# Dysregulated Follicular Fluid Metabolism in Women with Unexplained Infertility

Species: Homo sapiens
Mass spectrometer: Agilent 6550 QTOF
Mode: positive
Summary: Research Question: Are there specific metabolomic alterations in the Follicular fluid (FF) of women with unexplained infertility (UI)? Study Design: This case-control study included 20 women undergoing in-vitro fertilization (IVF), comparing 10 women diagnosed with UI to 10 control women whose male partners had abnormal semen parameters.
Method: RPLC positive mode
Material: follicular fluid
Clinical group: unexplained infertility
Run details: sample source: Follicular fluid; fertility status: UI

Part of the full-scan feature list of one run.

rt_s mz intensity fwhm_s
64 143.0009 1.5e5 12
64 127.0235 9.9e4 12
64 175.0359 9.1e4 12
64 129.9931 7.5e4 12
64 177.0321 5.8e4 17
64 185.0649 5.3e4 12
64 116.9944 4.7e4 8
64 132.9721 4.3e4 8
64 176.0367 2.3e4 17
64 118.9916 2.2e4 17
64 141.0504 1.9e4 12
64 128.0240 1.9e4 12
68 365.1039 2.3e6 12
68 203.0516 5.8e5 12
68 217.0668 5.5e4 12
71 140.0681 2.2e4 12
76 132.0761 4.1e5 13
76 139.0492 2.8e4 33
76 127.0724 2.3e4 24
76 108.0440 2.2e4 13
80 150.1115 7.5e4 27
80 143.0329 2.5e4 22
84 114.0660 1.2e6 15
84 186.0857 2.3e4 14
84 227.1237 2.1e4 15
88 121.0394 9.3e4 18
88 153.0639 4.8e4 18
91 120.0803 1.4e5 18
91 160.0962 9.1e4 13
91 166.0848 5.0e4 18
91 110.0596 3.7e4 27
91 113.0593 2.5e4 17
91 103.0538 1.9e4 18
93 170.0801 4.0e4 20
93 123.0549 3.4e4 17
93 134.1166 2.6e4 13
93 143.0808 2.5e4 17
93 142.1215 2.0e4 17
98 118.0676 9.7e4 18
98 116.0523 6.9e4 18
98 168.1006 1.9e4 18
101 130.1082 1.9e5 13
101 125.0701 6.9e4 18
101 235.2002 1.9e4 20
104 162.1119 4.0e5 14
104 120.0437 2.2e5 14
104 138.0542 1.3e5 14
107 173.0774 1.8e5 14
112 156.1375 1.9e4 20
115 158.1529 6.2e4 17
115 169.0959 2.7e4 17
115 113.1065 2.6e4 15
117 118.0859 1.6e6 12
124 258.1087 3.5e4 12
124 129.1015 2.1e4 19
126 104.1069 1.3e6 14
132 236.1480 4.7e4 13
136 155.1170 2.6e4 13
138 139.0741 5.6e4 20
138 157.0850 3.5e4 18
138 251.1060 2.4e4 36
138 268.1318 2.4e4 36
138 124.0750 2.0e4 21
140 116.1065 2.0e4 18
142 187.0933 3.8e4 16
142 242.1374 2.3e4 47
147 146.1168 1.9e4 17
150 190.0310 1.5e5 26
150 153.0648 2.8e4 22
150 136.0384 2.6e4 22
152 166.0343 2.4e4 28
152 211.1066 2.0e4 18
157 153.0900 2.5e4 44
165 204.1223 2.6e5 19
165 218.0916 4.5e4 24
173 139.1112 6.7e5 25
173 197.1152 1.6e5 18
173 121.1007 2.6e4 25
173 122.0084 2.4e4 32
173 175.0349 1.8e4 32
176 217.1036 1.7e5 22
179 293.2426 4.9e5 34
179 160.1323 7.4e4 38
183 300.1579 3.2e4 34
187 302.1949 1.4e5 19
187 134.0593 2.6e4 29
187 128.0702 2.3e4 16
192 144.1015 1.1e6 12
192 188.0696 1.1e5 35
192 247.1431 1.1e5 35
192 118.0653 1.9e4 55
201 202.1794 1.5e6 18
201 102.0909 3.1e4 18
230 147.0792 2.5e4 29
233 175.0744 5.1e4 24
233 131.0846 2.1e4 29
233 215.0667 2.1e4 20
242 231.1189 9.2e4 18
247 100.0751 1.2e5 24
247 118.0857 1.1e5 100
247 109.0750 2.9e4 18
247 314.1736 2.8e4 32
252 184.1323 6.8e4 18
252 302.1947 3.2e4 23
252 319.1350 2.0e4 18
257 227.1744 1.4e5 18
257 229.1535 1.1e5 17
257 245.0983 2.5e4 14
257 242.1375 1.9e4 28
261 261.1296 2.5e5 17
261 191.0299 2.3e5 17
261 139.1108 1.0e5 31
261 237.1452 2.7e4 22
265 282.1480 3.1e5 24
265 251.1060 5.3e4 30
265 346.2207 3.3e4 20
265 191.0839 2.5e4 30
265 101.1071 2.1e4 16
269 179.1039 4.6e4 21
273 245.1346 7.0e4 16
277 114.0911 1.7e6 16
277 102.0909 7.0e4 16
277 272.1840 5.7e4 16
277 211.1421 3.8e4 16
277 259.1139 2.9e4 16
281 158.1168 4.8e5 17
281 363.2148 8.1e4 28
281 223.1299 6.2e4 17
281 181.1223 2.8e4 28
281 118.1223 2.5e4 17
281 232.1526 1.8e4 25
285 189.1015 1.1e6 16
285 275.1450 9.6e4 16
285 174.1303 6.0e4 19
285 172.1147 4.6e4 16
285 171.0907 2.9e4 12
285 116.0528 2.0e4 28
290 174.1466 3.0e4 16
290 153.0902 2.4e4 35
293 185.1278 5.1e5 16
293 125.0966 2.6e5 16
293 126.0916 2.5e5 16
293 246.2050 7.0e4 31
293 141.0902 6.1e4 19
293 123.0799 5.9e4 23
293 281.1715 4.3e4 20
293 107.0848 3.1e4 27
293 237.1460 2.8e4 31
293 143.1174 2.3e4 24
293 184.1683 2.2e4 16
293 379.1914 2.0e4 23
293 259.1504 1.9e4 16
297 305.1561 1.7e5 14
297 283.1738 1.5e5 14
297 149.0228 9.5e4 31
297 177.0534 3.0e4 31
297 109.0647 1.9e4 79
297 312.1585 1.9e4 29
301 139.1111 5.6e5 20
301 102.1272 1.2e5 15
301 289.1607 7.0e4 11
301 121.1008 6.5e4 26
301 172.1322 3.7e4 11
301 294.1687 2.7e4 26
301 333.1024 2.5e4 68
301 197.1527 2.0e4 23
304 316.2109 4.4e5 16
304 233.1521 4.0e4 30
304 303.1406 3.9e4 16
304 180.1378 3.8e4 16
304 194.1172 3.0e4 93
304 135.0797 2.3e4 53
304 109.1007 2.1e4 48
304 181.0848 2.1e4 20
304 295.1856 2.0e4 22
304 163.0742 1.9e4 23
308 251.1631 2.9e4 38
308 179.1419 2.3e4 23
308 361.1991 2.2e4 23
313 130.1587 1.1e6 15
313 416.2258 7.5e4 15
313 158.1530 6.6e4 18
313 319.1710 2.7e4 30
313 209.1162 2.1e4 59
313 441.3297 2.0e4 11
316 296.1634 1.8e5 18
316 218.2104 8.9e4 15
316 268.1341 5.5e4 15
316 265.1212 5.4e4 18
316 304.2097 3.5e4 15
316 149.0954 3.4e4 21
316 203.0511 2.5e4 18
316 423.2173 2.1e4 18
316 165.1263 2.0e4 65
320 327.2000 2.1e5 14
320 349.1819 1.6e5 14
320 344.2266 7.8e4 10
320 195.1005 6.1e4 25
320 260.1839 5.4e4 14
320 372.2572 3.1e4 10
